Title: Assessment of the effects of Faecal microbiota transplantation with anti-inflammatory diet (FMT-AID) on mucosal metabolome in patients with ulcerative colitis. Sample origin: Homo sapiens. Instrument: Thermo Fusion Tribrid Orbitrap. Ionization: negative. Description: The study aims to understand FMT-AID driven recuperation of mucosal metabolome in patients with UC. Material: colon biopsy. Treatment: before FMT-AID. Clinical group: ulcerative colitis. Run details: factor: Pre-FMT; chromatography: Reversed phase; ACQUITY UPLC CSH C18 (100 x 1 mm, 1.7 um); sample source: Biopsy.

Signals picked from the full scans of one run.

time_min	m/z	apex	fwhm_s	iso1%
4.25	146.9232	3.3e4	16	-
4.25	307.8907	1.8e4	21	-
4.25	375.8781	1.1e4	14	-
4.25	421.8837	9.6e3	14	-
4.25	286.9084	9.1e3	16	-
4.25	403.8786	8.1e3	13	-
4.25	309.8565	8.0e3	11	-
4.25	291.8651	7.9e3	18	-
4.25	157.9008	7.7e3	20	-
4.28	433.1231	4.3e4	7	-
4.28	105.0170	3.5e4	41	-
4.28	184.9159	3.4e4	224	-
4.28	486.2208	2.9e4	9	-
4.28	353.8961	2.3e4	21	-
4.28	90.9951	2.0e4	16	-
4.28	372.9016	1.9e4	18	-
4.28	340.1516	1.8e4	9	-
4.28	399.1999	1.3e4	9	-
4.28	251.1138	1.3e4	9	-
4.28	265.1195	1.2e4	9	-
4.28	174.0020	1.2e4	16	-
4.28	272.9674	1.2e4	52	-
4.28	258.9162	1.1e4	20	-
4.28	361.1731	1.0e4	18	-
4.28	384.9354	8.6e3	13	-
4.28	232.9446	7.7e3	30	-
4.28	201.1132	6.8e3	13	-
4.28	174.9604	6.6e3	27	-
4.31	354.1057	5.3e4	14	-
4.31	279.0988	4.2e4	7	-
4.31	329.1833	2.6e4	11	-
4.31	400.1113	2.3e4	27	-
4.31	460.1076	2.3e4	23	-
4.31	185.0431	2.2e4	7	-
4.31	497.5691	1.1e4	98	-
4.31	495.1848	1.1e4	7	-
4.34	277.0865	7.3e4	7	-
4.34	114.9339	6.4e4	558	-
4.34	214.0487	3.9e4	266	-
4.34	337.0445	3.7e4	48	-
4.34	291.0601	2.7e4	7	-
4.34	205.0354	1.8e4	84	-
4.34	479.1897	1.2e4	9	-
4.34	417.1014	1.1e4	13	-
4.34	187.0612	1.0e4	18	-
4.34	422.0934	8.9e3	11	-
4.37	245.1144	6.2e4	9	-
4.37	312.0025	3.7e4	11	-
4.37	430.0047	3.6e4	11	-
4.37	616.0915	3.3e4	11	-
4.37	145.0617	3.1e4	54	-
4.37	161.0818	2.8e4	9	-
4.37	422.9874	2.3e4	11	46
4.37	351.0560	1.8e4	11	-
4.37	360.0717	1.8e4	18	-
4.37	186.0771	1.6e4	323	-
4.37	213.1245	1.1e4	16	-
4.37	379.9901	1.0e4	9	-
4.37	251.9763	9.4e3	30	-
4.37	274.1410	9.0e3	9	-
4.37	226.9963	8.6e3	41	-
4.37	173.1183	7.1e3	16	-
4.37	113.0606	7.0e3	13	-
4.37	316.5319	5.8e3	13	-
4.40	362.0173	7.9e4	11	-
4.40	354.9998	7.6e4	11	16
4.40	428.0678	6.7e4	7	-
4.40	300.0467	5.4e4	11	-
4.40	138.9874	3.1e4	165	-
4.40	310.0022	3.0e4	11	-
4.40	404.9822	2.9e4	11	-
4.40	431.0762	2.7e4	7	-
4.40	197.0585	2.5e4	57	-
4.40	263.9971	2.2e4	7	-
4.40	368.0343	2.1e4	7	-
4.40	542.0608	2.0e4	7	-
4.40	249.0491	2.0e4	7	-
4.40	358.9768	1.9e4	11	-
4.40	376.9818	1.8e4	11	-
4.40	265.0044	1.7e4	7	-
4.40	318.0100	1.5e4	7	-
4.40	351.0054	1.5e4	7	-
4.40	246.9944	1.5e4	7	-
4.40	395.1574	1.4e4	7	-
4.40	316.1516	1.3e4	7	-
4.40	141.0192	1.3e4	439	-
4.40	278.0522	1.3e4	7	-
4.40	173.0089	1.2e4	14	-
4.40	147.0451	1.2e4	7	-
4.40	497.9923	1.1e4	9	-
4.40	190.8884	1.1e4	89	-
4.40	306.9990	1.1e4	7	-
4.40	168.0019	1.0e4	34	-
4.40	115.0206	1.0e4	30	-
4.40	137.9910	9.1e3	7	-
4.43	376.1186	8.4e4	7	-
4.43	437.5826	6.5e4	7	-
4.43	91.0130	3.8e4	23	-
4.43	609.1082	3.4e4	7	-
4.43	655.1136	2.6e4	7	-
4.43	426.0689	2.5e4	11	-
4.43	192.0336	2.4e4	13	-
4.43	143.0349	2.1e4	423	-
4.43	329.0993	2.0e4	41	-
4.43	414.1998	1.6e4	9	-
4.43	270.1461	1.5e4	7	-
4.43	158.0458	1.4e4	254	-
4.43	696.2599	1.3e4	11	-
4.43	173.0455	1.2e4	45	-
4.43	285.1094	1.1e4	16	-
4.43	85.0293	1.0e4	100	-
4.43	472.9695	1.0e4	9	-
4.43	327.0837	8.8e3	34	-
4.43	139.0399	7.5e3	9	-
4.43	207.0682	7.3e3	21	-
4.46	244.1304	1.0e5	11	-
4.46	217.1194	7.2e4	14	-
4.46	300.1818	6.1e4	7	-
4.46	388.0653	5.0e4	245	-
4.46	460.2416	5.0e4	11	-
4.46	445.5801	4.0e4	9	31
4.46	112.0402	2.8e4	29	-
4.46	418.1946	2.5e4	9	-
4.46	296.1002	2.3e4	14	-
4.46	368.1693	2.0e4	7	-
4.46	248.1141	1.7e4	7	-
4.46	118.9326	1.3e4	499	-
4.46	234.0409	1.1e4	54	-
4.49	422.0262	7.8e4	7	-
4.49	321.0706	5.3e4	9	-
4.49	395.0072	3.5e4	7	-
4.49	497.1021	2.8e4	13	-
4.49	196.9856	2.2e4	25	-
4.49	312.1179	1.4e4	7	-
4.49	114.0559	8.0e3	55	-
4.49	180.9125	6.5e3	30	-
4.52	338.0996	5.9e4	11	-
4.52	366.1309	3.7e4	7	-
4.52	418.0134	2.2e4	7	-
4.52	258.0055	1.3e4	20	-
4.52	249.0520	1.1e4	12	-
4.52	659.1473	1.1e4	9	-
4.52	360.0816	8.5e3	9	-
4.52	259.9338	7.0e3	14	-
4.52	274.9958	6.9e3	11	-
4.55	159.0298	9.2e3	227	-
4.55	208.9340	8.6e3	25	-
4.55	98.9489	7.7e3	36	-
4.55	248.0781	7.2e3	12	-
4.55	416.2153	7.2e3	9	-
4.55	225.0171	6.6e3	16	-
4.55	212.0013	6.0e3	16	-
4.58	298.0699	5.1e4	68	-
4.58	304.0788	4.4e4	9	-
4.58	241.0831	4.4e4	9	-
4.58	476.0934	3.7e4	30	-
4.58	165.0418	3.7e4	7	-
4.58	302.1182	3.5e4	9	-
4.58	277.0599	3.5e4	7	-
4.58	278.1148	2.7e4	7	-
4.58	311.0887	2.5e4	29	-
4.58	402.1996	2.5e4	11	-
4.58	289.8856	1.6e4	16	-
4.58	163.9413	9.5e3	85	-
4.58	325.9013	6.8e3	7	-
4.58	135.9019	6.1e3	12	-
4.58	160.9763	6.0e3	12	-
4.61	297.0842	4.5e4	7	-
4.61	626.2431	4.3e4	7	-
4.61	301.1519	3.0e4	9	-
4.61	440.2882	2.2e4	9	-
4.61	673.0796	1.9e4	46	-
4.61	284.1617	1.7e4	7	-
4.61	170.0458	1.4e4	199	-
4.61	352.1150	1.1e4	20	-
4.61	259.1301	9.4e3	7	-
4.61	668.0956	7.1e3	14	-
4.61	152.0114	6.6e3	11	-
4.63	164.0352	5.5e4	11	-
4.63	261.0518	5.4e4	16	-
4.63	205.0718	2.8e4	448	-
4.63	244.0286	2.6e4	16	-
4.63	262.0392	2.3e4	9	-
4.63	222.0773	2.1e4	7	-
4.63	414.2725	1.5e4	9	-
4.63	154.9750	1.3e4	130	-
4.63	331.1626	1.2e4	12	-
4.63	73.0293	7.9e3	38	-
4.63	286.9084	7.3e3	14	-
4.63	111.0450	7.2e3	23	-
4.63	388.1728	7.2e3	7	-
4.66	326.1247	3.4e4	11	-
4.66	340.1152	2.9e4	7	-
4.66	258.1461	2.1e4	12	-
4.66	588.0755	1.3e4	174	-
4.66	373.1731	1.1e4	14	-
4.66	497.9651	8.0e3	11	-
4.69	381.0036	7.4e4	12	-
4.69	595.1424	7.2e4	7	22
4.69	297.0730	6.8e4	43	17
